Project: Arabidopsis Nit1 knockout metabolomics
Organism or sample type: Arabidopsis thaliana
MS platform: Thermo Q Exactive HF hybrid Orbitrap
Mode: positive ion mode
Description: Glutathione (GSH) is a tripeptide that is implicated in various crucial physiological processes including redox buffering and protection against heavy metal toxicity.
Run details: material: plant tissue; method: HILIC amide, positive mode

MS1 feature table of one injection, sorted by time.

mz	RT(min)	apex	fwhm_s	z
234.0976	8.17	1.1e6	5	-
184.0720	8.17	3.0e6	4	-
134.0811	8.18	1.5e6	1	-
141.0005	8.19	1.8e6	50	-
244.0948	8.20	7.6e6	4	1
116.0708	8.20	6.5e6	4	-
319.0961	8.20	2.1e6	3	1
197.1731	8.20	2.1e6	50	-
275.0167	8.20	1.4e6	8	-
240.2074	8.20	1.1e6	3	-
277.1034	8.20	3.0e6	2	-
74.0965	8.20	2.6e6	17	1
286.0925	8.20	2.5e6	6	1
241.0821	8.20	2.0e6	5	1
343.1981	8.20	1.7e6	6	1
349.1722	8.20	1.4e6	5	1
100.0758	8.21	7.3e6	7	-
247.1291	8.21	3.7e6	3	1
432.2458	8.21	2.1e6	2	1
116.0708	8.22	7.8e6	6	1
135.0846	8.22	6.9e6	3	1
261.1085	8.22	1.9e6	3	1
71.0493	8.22	1.6e6	3	-
510.2201	8.22	1.3e6	3	-
502.2625	8.23	2.9e6	3	1
346.0551	8.24	2.3e6	3	-
100.0758	8.26	7.3e6	6	-
64.0190	8.26	7.1e6	3	-
170.1654	8.26	4.9e6	4	1
64.0201	8.26	4.3e6	3	-
245.1611	8.26	3.1e6	5	1
73.0289	8.26	2.1e6	3	-
214.0837	8.26	1.6e6	3	-
331.1504	8.27	6.5e6	2	1
388.1352	8.27	3.4e6	3	1
164.0920	8.27	1.9e6	5	-
125.0711	8.27	1.5e6	5	-
398.1298	8.27	1.3e6	6	-
344.0757	8.27	1.3e6	5	-
488.2103	8.27	1.2e6	2	-
146.1653	8.27	1.1e6	9	-
257.1323	8.27	1.0e6	3	-
196.0642	8.27	1.0e6	10	-
176.1051	8.28	2.4e6	4	-
289.1219	8.28	2.2e6	2	-
312.1305	8.29	4.5e6	3	1
115.0868	8.30	8.8e6	4	1
152.0568	8.30	5.2e6	6	1
233.1210	8.30	3.1e6	5	-
97.0285	8.30	4.7e6	1	-
143.0817	8.30	1.2e6	4	-
251.1064	8.31	3.8e6	3	-
176.0919	8.31	3.5e6	4	1
254.1138	8.31	2.3e6	3	-
361.0704	8.31	1.6e6	2	-
465.2348	8.31	1.0e6	4	-
462.1823	8.32	6.9e6	3	1
256.1021	8.32	5.1e6	3	1
238.0923	8.32	3.0e6	3	-
252.1081	8.32	2.1e6	8	-
239.0587	8.32	1.8e6	2	-
527.1588	8.32	1.7e6	3	-
517.2247	8.32	1.6e6	4	-
289.0493	8.32	1.5e6	3	-
476.1981	8.32	1.3e6	3	-
515.2604	8.32	1.3e6	4	1
416.1192	8.32	1.1e6	2	-
522.2032	8.32	1.1e6	2	-
279.1190	8.32	1.1e6	6	-
284.0979	8.32	1.0e6	4	-
343.1239	8.32	8.5e6	5	1
289.0921	8.32	7.2e6	5	1
259.0816	8.32	3.7e6	5	1
400.1455	8.32	3.4e6	2	-
342.1399	8.32	3.0e6	2	1
307.1027	8.32	2.7e6	5	1
90.0356	8.32	2.1e6	5	-
109.0286	8.32	1.5e6	5	-
90.0374	8.32	1.5e6	5	-
580.2087	8.32	1.4e6	2	-
168.0657	8.32	1.3e6	4	-
115.0391	8.32	1.2e6	3	-
274.0924	8.32	1.1e6	6	-
163.0602	8.33	8.7e6	5	1
263.0877	8.33	5.8e6	2	1
198.0974	8.33	5.3e6	5	1
69.0337	8.33	2.8e6	6	-
99.0442	8.33	2.5e6	6	-
358.1348	8.33	2.1e6	3	-
234.0975	8.34	3.3e6	4	-
265.1219	8.34	2.7e6	3	-
300.1289	8.34	2.7e6	4	1
246.1451	8.34	2.5e6	3	-
230.1138	8.34	1.3e6	5	-
205.0823	8.34	1.1e6	4	-
534.2036	8.34	1.1e6	3	-
143.1545	8.34	3.5e6	3	1
340.1242	8.34	3.4e6	5	1
381.0798	8.35	7.5e6	7	1
504.1929	8.35	4.9e6	3	1
222.0798	8.35	3.2e6	6	1
174.0876	8.35	2.7e6	5	-
261.1084	8.35	2.1e6	3	1
98.0601	8.35	1.9e6	2	-
726.3826	8.35	1.5e6	2	2
263.1241	8.36	4.0e6	4	1
130.0864	8.36	1.6e6	4	-
209.0447	8.36	1.2e6	4	-
180.0657	8.36	1.1e6	4	-
487.1565	8.36	9.9e5	3	1
85.0285	8.36	8.6e6	3	-
144.0657	8.36	6.5e6	4	1
148.0792	8.36	3.9e6	3	-
157.0610	8.36	2.6e6	7	-
84.0809	8.36	1.0e6	3	-
97.0286	8.37	8.4e6	3	-
388.1818	8.37	1.7e6	6	1
330.1397	8.37	1.2e6	9	-
100.0758	8.38	7.0e6	17	-
195.0688	8.38	5.0e6	3	1
429.0435	8.38	3.5e6	2	1
294.1189	8.38	3.3e6	4	1
413.0694	8.38	1.5e6	2	-
354.0792	8.38	1.5e6	3	-
466.1196	8.38	1.5e6	2	-
244.1659	8.38	1.4e6	4	-
279.1012	8.38	9.9e5	2	-
293.1169	8.38	7.4e6	2	-
124.0395	8.38	6.8e6	2	-
245.1135	8.38	4.9e6	3	1
275.1353	8.38	4.6e6	2	1
230.0791	8.38	3.4e6	2	-
231.1818	8.38	3.0e6	3	-
178.1076	8.38	2.8e6	2	-
390.1611	8.38	2.0e6	2	1
400.1454	8.38	1.7e6	4	1
347.1564	8.38	1.5e6	3	1
337.1108	8.38	1.4e6	5	-
210.0800	8.38	1.2e6	4	-
175.0716	8.38	1.1e6	2	-
231.1710	8.38	1.0e6	2	-
332.1555	8.39	7.3e6	4	1
153.0759	8.39	3.7e6	4	-
315.1289	8.39	1.8e6	4	-
184.1084	8.39	1.6e6	4	-
117.0547	8.39	1.4e6	4	-
191.0904	8.39	1.1e6	3	-
390.0857	8.40	1.5e6	3	1
85.0285	8.40	5.2e6	4	-
547.2174	8.40	1.0e6	2	-
88.0758	8.41	5.8e6	9	-
370.0984	8.41	1.1e6	2	-
384.1802	8.41	1.1e6	3	-
173.0923	8.42	6.6e6	3	1
128.0707	8.42	4.2e6	5	1
192.1001	8.42	2.9e6	3	-
220.1294	8.42	2.4e6	3	-
730.1676	8.42	2.1e6	2	1
284.1167	8.42	1.6e6	7	-
62.0603	8.42	1.4e6	3	-
381.1984	8.42	1.0e6	2	-
652.8120	8.42	9.9e5	2	2
252.1444	8.42	3.7e6	2	1
192.0868	8.44	3.0e6	2	-
72.0809	8.44	2.5e6	3	-
146.1420	8.44	7.4e6	3	1
198.1239	8.44	7.3e6	2	1
114.1027	8.44	2.6e6	3	-
74.0714	8.44	1.5e6	3	-
286.1511	8.44	1.0e6	2	-
180.0691	8.45	6.7e6	2	-
187.1079	8.45	4.2e6	2	-
402.2480	8.46	3.8e6	2	-
256.1034	8.46	1.1e6	3	-
296.0661	8.47	4.4e6	3	-
125.0003	8.48	4.5e6	5	-
184.0735	8.48	4.0e6	5	-
280.0926	8.48	3.6e6	5	-
169.0585	8.48	3.2e6	6	-
64.7770	8.48	2.3e6	4	-
64.7780	8.48	1.4e6	5	-
253.1182	8.48	3.2e6	5	-
98.9845	8.48	2.0e6	5	-
171.0765	8.50	7.3e6	4	-
293.1459	8.50	5.0e6	5	-
129.0659	8.50	3.2e6	6	-
146.5870	8.50	3.0e6	3	-
147.5673	8.50	3.0e6	2	-
263.2508	8.50	2.4e6	6	-
256.9736	8.50	2.4e6	3	-
131.8807	8.50	1.4e6	4	-
393.1274	8.51	7.3e6	3	-
102.0551	8.51	6.1e6	8	-
135.0814	8.51	5.9e6	6	-
144.9215	8.51	3.3e6	4	-
149.2796	8.51	3.1e6	4	-
258.0310	8.51	2.7e6	4	-
259.2536	8.51	2.3e6	4	-
185.0325	8.51	1.7e6	5	-
147.5692	8.52	1.9e6	3	-
316.1871	8.52	1.6e6	2	-
344.0914	8.53	8.5e6	4	-
131.0473	8.53	3.8e6	7	-
485.1620	8.53	2.1e6	2	-
177.0397	8.53	1.9e6	2	-
151.1016	8.53	1.7e6	4	-
356.1192	8.53	2.5e6	2	-
102.1279	8.54	1.3e6	3	-
147.1102	8.55	3.6e6	5	-
117.0296	8.55	5.0e6	3	-
278.1169	8.55	2.6e6	3	-
178.0590	8.55	1.9e6	3	-
144.9226	8.55	1.7e6	4	-
130.0238	8.55	1.6e6	3	-
353.1167	8.56	2.2e6	2	-
258.2177	8.56	2.0e6	2	-
323.1312	8.57	5.2e6	4	-
212.1760	8.57	3.9e6	2	-
345.0951	8.57	1.6e6	4	-
130.0586	8.57	1.4e6	4	-
107.0470	8.57	1.3e6	5	-
230.1866	8.57	1.3e6	2	-
132.0480	8.57	1.2e6	5	-
261.1085	8.57	1.0e6	3	-
244.1295	8.57	2.6e6	3	-
457.1124	8.57	2.5e6	4	-
346.1250	8.57	1.9e6	3	-
83.0605	8.57	1.9e6	4	-
448.1662	8.57	1.4e6	3	-
256.0819	8.57	1.3e6	4	-
235.0927	8.57	1.1e6	4	-
219.0978	8.59	8.0e6	3	-
288.1418	8.59	5.3e6	3	-
265.1033	8.59	5.0e6	5	-
266.1238	8.59	5.0e6	4	-
198.0892	8.59	4.5e6	7	-
199.0440	8.59	3.8e6	7	-
215.0179	8.59	3.2e6	7	-
256.1296	8.59	2.5e6	4	-
175.1079	8.59	1.6e6	4	-
125.0004	8.59	1.2e6	4	-
271.1516	8.59	1.2e6	3	-
280.1393	8.59	1.2e6	4	-
147.0921	8.59	1.0e6	4	-
286.2127	8.60	2.5e6	2	-
439.1319	8.60	2.1e6	2	-
375.0989	8.60	1.6e6	2	-
230.1139	8.60	1.4e6	3	-
293.1348	8.60	1.4e6	3	-
309.1294	8.60	1.0e6	2	-
242.1866	8.61	2.3e6	2	-
142.0977	8.61	2.0e6	6	-
138.5964	8.61	1.5e6	2	-
309.1158	8.62	4.2e6	4	-
147.0709	8.62	4.0e6	3	-
276.1856	8.62	1.1e6	2	-
278.1172	8.63	1.9e6	2	-
98.0238	8.64	4.4e6	3	-
131.2047	8.64	2.1e6	2	-
132.6389	8.64	1.4e6	4	-
133.4838	8.64	1.3e6	3	-
70.0289	8.64	6.4e6	3	-
134.9551	8.64	2.2e6	2	-
157.0608	8.64	2.1e6	3	-
131.2063	8.64	2.1e6	2	-
240.0902	8.64	1.6e6	4	-
150.0762	8.65	8.9e6	4	-
385.1292	8.65	7.8e6	4	-
499.1353	8.65	7.7e6	2	1
155.0427	8.65	6.0e6	4	-
171.0168	8.65	4.8e6	3	-
475.1775	8.65	3.4e6	3	-
250.0746	8.65	2.5e6	3	-
365.1057	8.65	2.3e6	2	-
175.1191	8.65	2.1e6	2	-
360.1403	8.65	2.0e6	2	-
268.0852	8.65	2.0e6	3	-
302.1350	8.65	1.5e6	2	-
144.0658	8.65	1.5e6	2	-
233.1129	8.65	1.0e6	7	-
163.0714	8.66	2.3e6	3	-
421.1026	8.66	1.6e6	1	-
87.0633	8.68	2.3e6	3	-
150.2853	8.68	2.3e6	3	-
145.8835	8.68	2.3e6	2	-
279.1012	8.68	2.2e6	2	-
105.0740	8.68	1.8e6	2	-
153.0918	8.68	1.5e6	2	-
280.1142	8.68	1.3e6	3	-
282.1187	8.68	8.2e6	8	-
149.0577	8.68	7.2e6	3	-
131.0341	8.68	3.4e6	3	-
425.2037	8.68	2.9e6	3	-
218.1138	8.68	2.6e6	4	-
352.1176	8.68	2.4e6	2	-
85.0285	8.68	2.2e6	2	-
147.5653	8.68	1.8e6	3	-
150.0730	8.68	1.6e6	2	-
148.5581	8.68	1.6e6	3	-
296.1345	8.68	1.4e6	8	-
375.1879	8.68	1.4e6	2	-
361.1835	8.68	1.2e6	3	-
180.0868	8.69	5.3e6	9	-
147.5675	8.69	2.6e6	2	-
148.5560	8.69	2.5e6	2	-
264.1082	8.69	1.7e6	5	-
145.8853	8.69	1.2e6	2	-
220.0819	8.70	5.8e6	3	-
228.1710	8.70	4.4e6	3	-
172.1447	8.71	3.4e6	2	-
368.7342	8.71	2.5e6	3	2
201.1600	8.71	2.1e6	3	-
217.1299	8.71	1.4e6	3	-
175.4623	8.71	1.1e6	2	-
141.0660	8.71	1.0e6	1	-
116.0708	8.71	7.6e6	4	-
280.0853	8.71	6.9e6	3	-
177.1003	8.71	6.8e6	3	-
321.1773	8.71	6.2e6	3	-
198.0851	8.71	5.5e6	3	-
214.0593	8.71	5.2e6	4	-
115.0868	8.71	4.5e6	3	-
70.0652	8.71	4.1e6	3	-
114.0551	8.71	3.5e6	3	-
218.0664	8.71	1.6e6	3	-
160.0740	8.71	1.6e6	3	-
130.0976	8.71	1.6e6	5	-
158.0927	8.71	1.4e6	3	-
238.0923	8.71	1.1e6	8	-
98.0602	8.71	1.1e6	6	-
86.0602	8.71	1.1e6	3	-
100.0758	8.72	6.8e6	8	-
142.0978	8.72	1.9e6	3	-
185.1650	8.72	1.7e6	2	-
441.1555	8.72	1.0e6	3	-
232.2023	8.73	4.9e6	3	1
133.0972	8.73	2.4e6	3	-
288.2035	8.73	1.7e6	2	-
199.1889	8.73	1.1e6	6	-
280.1439	8.74	4.8e6	3	2
74.0965	8.74	2.5e6	7	-
118.0864	8.74	2.3e6	8	-
456.1632	8.74	2.0e6	2	-
275.1717	8.74	2.0e6	3	-
261.1561	8.74	2.0e6	2	-
247.1768	8.74	1.4e6	3	-
315.1013	8.74	1.3e6	4	-
72.0809	8.74	1.1e6	6	-
291.1303	8.75	6.8e6	3	1
301.1697	8.75	3.6e6	4	-
118.0652	8.75	1.9e6	16	-
250.0925	8.75	1.0e6	5	-
171.1494	8.75	6.7e6	3	1
202.1666	8.75	3.5e6	3	-
189.1732	8.75	2.7e6	3	-
391.1596	8.75	1.7e6	3	-
164.0920	8.77	7.2e6	4	1
244.2023	8.77	2.6e6	3	-
124.0871	8.77	2.0e6	3	-
277.1398	8.77	1.9e6	3	-
431.1195	8.77	1.8e6	3	-
425.1165	8.77	1.5e6	2	-
198.0528	8.77	1.4e6	3	-
158.0271	8.77	4.6e6	8	-
309.1296	8.77	4.1e6	3	1
252.1081	8.77	3.3e6	3	-
246.0612	8.77	2.0e6	5	-
232.1199	8.77	1.6e6	4	-
198.0974	8.77	1.3e6	3	-
234.0976	8.77	1.2e6	3	-
277.1874	8.78	5.4e6	3	1
221.1135	8.78	3.0e6	2	-
279.1686	8.78	1.8e6	2	-
280.1031	8.78	1.4e6	2	-
230.1866	8.78	1.1e6	2	-
476.3073	8.80	2.1e6	2	-
130.7164	8.81	7.6e6	4	-
131.5434	8.81	7.2e6	2	-
615.2416	8.81	5.1e6	3	1
132.9818	8.81	4.2e6	4	-
129.3151	8.81	4.2e6	4	-
577.4692	8.81	1.0e6	7	-
97.0762	8.82	5.9e6	6	-
131.5419	8.82	4.1e6	4	-
115.0997	8.83	2.8e6	7	-
132.3996	8.83	1.4e6	6	-
129.8766	8.83	1.2e6	6	-
132.9838	8.83	4.6e6	6	-
129.3131	8.83	4.5e6	6	-
178.0356	8.84	8.2e6	4	-
433.2651	8.84	2.0e6	3	-
180.0315	8.84	1.2e6	3	-
153.1114	8.84	1.1e6	4	-
131.1033	8.85	6.1e6	3	-
248.2084	8.85	1.9e6	7	-
98.9843	8.85	1.6e6	4	-
73.0636	8.85	1.5e6	2	-
120.0656	8.85	1.4e6	15	-
524.5215	8.85	6.1e6	3	-
360.1505	8.85	3.2e6	13	-
